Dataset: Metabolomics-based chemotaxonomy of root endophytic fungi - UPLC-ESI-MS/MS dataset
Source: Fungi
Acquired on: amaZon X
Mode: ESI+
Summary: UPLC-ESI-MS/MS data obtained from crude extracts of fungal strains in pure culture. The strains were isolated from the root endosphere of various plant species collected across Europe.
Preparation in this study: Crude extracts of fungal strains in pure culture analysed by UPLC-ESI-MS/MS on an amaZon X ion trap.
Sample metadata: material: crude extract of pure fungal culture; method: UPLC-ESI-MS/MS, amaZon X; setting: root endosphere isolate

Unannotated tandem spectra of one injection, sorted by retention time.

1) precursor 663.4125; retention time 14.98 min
335.939: I = 69,
337.035: I = 16,
338.099: I = 19,
448.992: I = 16,
468.116: I = 21,
496.205: I = 33,
549.149: I = 100,
550.187: I = 28,
551.215: I = 89,
552.100: I = 18,
607.214: I = 78,
619.385: I = 16,
647.210: I = 15,
661.336: I = 32

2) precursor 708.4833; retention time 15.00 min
316.834: I = 12,
411.055: I = 8,
455.899: I = 9,
462.898: I = 9,
607.314: I = 61,
608.423: I = 12,
608.667: I = 7,
609.245: I = 7,
641.340: I = 15,
663.315: I = 100,
664.370: I = 38,
665.216: I = 8,
689.249: I = 16,
706.476: I = 19

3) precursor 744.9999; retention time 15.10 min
402.929: I = 21,
452.053: I = 40,
503.054: I = 15,
604.617: I = 20,
605.241: I = 30,
647.428: I = 19,
656.397: I = 28,
662.413: I = 23,
664.421: I = 100,
665.366: I = 26,
667.459: I = 30,
711.616: I = 50,
727.178: I = 40,
743.366: I = 20

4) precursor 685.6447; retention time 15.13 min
214.066: I = 51,
374.022: I = 49,
386.897: I = 38,
397.741: I = 35,
430.899: I = 29,
470.147: I = 42,
475.960: I = 32,
501.241: I = 29,
615.460: I = 49,
640.054: I = 100,
640.363: I = 43,
641.444: I = 51,
641.992: I = 60,
668.491: I = 29

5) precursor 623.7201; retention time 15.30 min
268.021: I = 54,
286.022: I = 42,
315.022: I = 69,
341.209: I = 42,
386.053: I = 100,
447.959: I = 39,
454.084: I = 73,
463.991: I = 49,
493.147: I = 35,
517.307: I = 40,
527.335: I = 68,
542.241: I = 98,
588.241: I = 45,
606.303: I = 41

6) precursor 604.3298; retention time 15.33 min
522.015: I = 34,
522.288: I = 30,
522.985: I = 66,
523.960: I = 46,
543.518: I = 43,
544.538: I = 62,
546.056: I = 48,
546.866: I = 44,
584.457: I = 42,
601.486: I = 50,
601.995: I = 30,
602.314: I = 79,
602.554: I = 54,
602.807: I = 100

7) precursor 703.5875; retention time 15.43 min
232.241: I = 36,
388.914: I = 42,
389.991: I = 39,
419.002: I = 100,
503.116: I = 27,
569.212: I = 24,
614.397: I = 46,
644.299: I = 23,
647.186: I = 16,
659.490: I = 37,
671.053: I = 16,
673.210: I = 29,
685.238: I = 42,
686.304: I = 24

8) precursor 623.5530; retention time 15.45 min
211.053: I = 33,
259.928: I = 25,
271.090: I = 100,
360.990: I = 22,
374.959: I = 17,
405.209: I = 24,
478.928: I = 22,
483.241: I = 15,
512.866: I = 33,
535.170: I = 20,
538.367: I = 28,
542.178: I = 17,
546.679: I = 23,
553.078: I = 44

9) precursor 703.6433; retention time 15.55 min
220.772: I = 62,
345.053: I = 38,
388.209: I = 28,
393.147: I = 43,
396.366: I = 42,
416.336: I = 53,
427.084: I = 100,
500.928: I = 37,
517.303: I = 47,
532.428: I = 68,
630.305: I = 23,
631.276: I = 33,
635.384: I = 81,
645.459: I = 57

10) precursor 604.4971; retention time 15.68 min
440.959: I = 26,
523.081: I = 27,
524.264: I = 27,
542.801: I = 32,
543.616: I = 34,
545.050: I = 28,
546.592: I = 27,
547.819: I = 40,
548.341: I = 30,
550.723: I = 64,
565.280: I = 30,
581.902: I = 29,
586.273: I = 38,
602.872: I = 100

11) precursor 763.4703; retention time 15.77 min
548.148: I = 4,
562.127: I = 5,
681.360: I = 18,
682.323: I = 100,
682.932: I = 4,
683.453: I = 23

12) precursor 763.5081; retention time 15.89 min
209.897: I = 27,
250.928: I = 42,
264.783: I = 43,
489.115: I = 100,
548.274: I = 53,
589.179: I = 54,
606.240: I = 55,
621.146: I = 41,
678.459: I = 37,
681.213: I = 28,
682.555: I = 61,
702.334: I = 68,
718.303: I = 42,
761.459: I = 49

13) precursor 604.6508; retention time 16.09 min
483.203: I = 41,
522.036: I = 100,
544.967: I = 38,
546.543: I = 38,
553.522: I = 37,
555.655: I = 42,
559.197: I = 38,
560.147: I = 45,
563.082: I = 41,
564.078: I = 39,
565.025: I = 53,
602.201: I = 39,
602.491: I = 99,
602.800: I = 96

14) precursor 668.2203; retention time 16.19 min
530.272: I = 5,
586.244: I = 28,
587.349: I = 100,
588.357: I = 18,
605.273: I = 5

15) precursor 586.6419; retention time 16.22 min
226.959: I = 6,
362.928: I = 8,
402.959: I = 6,
474.150: I = 51,
475.105: I = 18,
530.260: I = 100,
531.194: I = 28,
532.223: I = 12,
556.867: I = 6,
571.272: I = 11,
583.053: I = 5

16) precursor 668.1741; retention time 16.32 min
210.084: I = 45,
213.959: I = 23,
365.954: I = 32,
419.017: I = 47,
495.022: I = 70,
529.115: I = 34,
557.107: I = 33,
586.368: I = 100,
587.269: I = 70,
587.805: I = 23,
588.151: I = 23,
597.021: I = 22,
623.397: I = 46,
631.303: I = 27

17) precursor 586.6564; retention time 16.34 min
247.022: I = 27,
283.968: I = 45,
332.147: I = 30,
338.903: I = 33,
362.865: I = 26,
371.086: I = 30,
441.053: I = 50,
473.209: I = 61,
474.022: I = 100,
476.209: I = 25,
530.229: I = 95,
531.197: I = 36,
535.490: I = 36,
543.127: I = 26

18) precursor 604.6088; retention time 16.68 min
267.053: I = 24,
521.969: I = 48,
523.079: I = 83,
523.978: I = 56,
542.573: I = 28,
543.367: I = 35,
544.292: I = 37,
544.616: I = 28,
545.174: I = 42,
545.669: I = 28,
546.511: I = 36,
547.825: I = 33,
602.298: I = 66,
602.756: I = 100

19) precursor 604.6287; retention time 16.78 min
483.222: I = 28,
522.020: I = 32,
523.043: I = 62,
542.877: I = 44,
543.376: I = 28,
544.141: I = 37,
544.981: I = 34,
545.906: I = 24,
547.220: I = 22,
582.049: I = 26,
602.401: I = 55,
602.698: I = 100,
602.898: I = 46,
603.076: I = 38

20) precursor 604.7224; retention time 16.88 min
522.080: I = 63,
522.994: I = 17,
524.016: I = 30,
542.076: I = 17,
543.514: I = 15,
543.999: I = 32,
544.517: I = 15,
545.118: I = 37,
547.483: I = 19,
584.363: I = 17,
601.981: I = 15,
602.452: I = 45,
602.776: I = 100,
603.139: I = 37

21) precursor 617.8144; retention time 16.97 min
260.115: I = 40,
320.865: I = 29,
339.053: I = 41,
361.041: I = 66,
458.990: I = 27,
533.022: I = 85,
534.834: I = 62,
537.229: I = 96,
537.464: I = 28,
561.211: I = 49,
572.897: I = 36,
598.835: I = 35,
599.335: I = 100,
601.399: I = 46

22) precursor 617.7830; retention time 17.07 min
313.089: I = 24,
339.147: I = 19,
361.056: I = 100,
361.928: I = 19,
396.084: I = 20,
443.678: I = 19,
452.178: I = 22,
483.023: I = 21,
487.240: I = 32,
499.098: I = 21,
536.985: I = 64,
537.216: I = 49,
599.059: I = 19,
599.492: I = 24

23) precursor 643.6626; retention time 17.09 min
319.053: I = 46,
332.897: I = 41,
339.021: I = 41,
412.709: I = 45,
447.740: I = 63,
479.929: I = 50,
503.209: I = 66,
559.883: I = 47,
562.514: I = 60,
596.803: I = 47,
597.337: I = 55,
602.856: I = 77,
624.291: I = 69,
625.289: I = 100

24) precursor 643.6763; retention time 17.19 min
198.804: I = 38,
251.147: I = 60,
283.730: I = 38,
340.240: I = 32,
365.147: I = 35,
400.994: I = 51,
491.053: I = 36,
505.178: I = 31,
560.989: I = 49,
563.071: I = 31,
577.841: I = 37,
602.982: I = 100,
616.990: I = 61,
618.776: I = 35

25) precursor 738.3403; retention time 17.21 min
259.072: I = 47,
276.216: I = 57,
408.990: I = 33,
420.928: I = 31,
475.834: I = 25,
507.240: I = 28,
558.334: I = 100,
558.524: I = 32,
576.180: I = 27,
576.525: I = 24,
610.803: I = 25,
654.404: I = 33,
691.054: I = 27,
696.152: I = 23

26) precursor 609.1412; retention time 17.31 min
226.882: I = 100,
255.991: I = 13,
333.958: I = 6,
360.803: I = 11,
425.928: I = 6,
491.085: I = 16,
507.959: I = 11,
527.015: I = 64,
528.028: I = 9,
546.012: I = 11,
550.908: I = 18,
556.556: I = 8,
590.866: I = 11,
605.584: I = 12
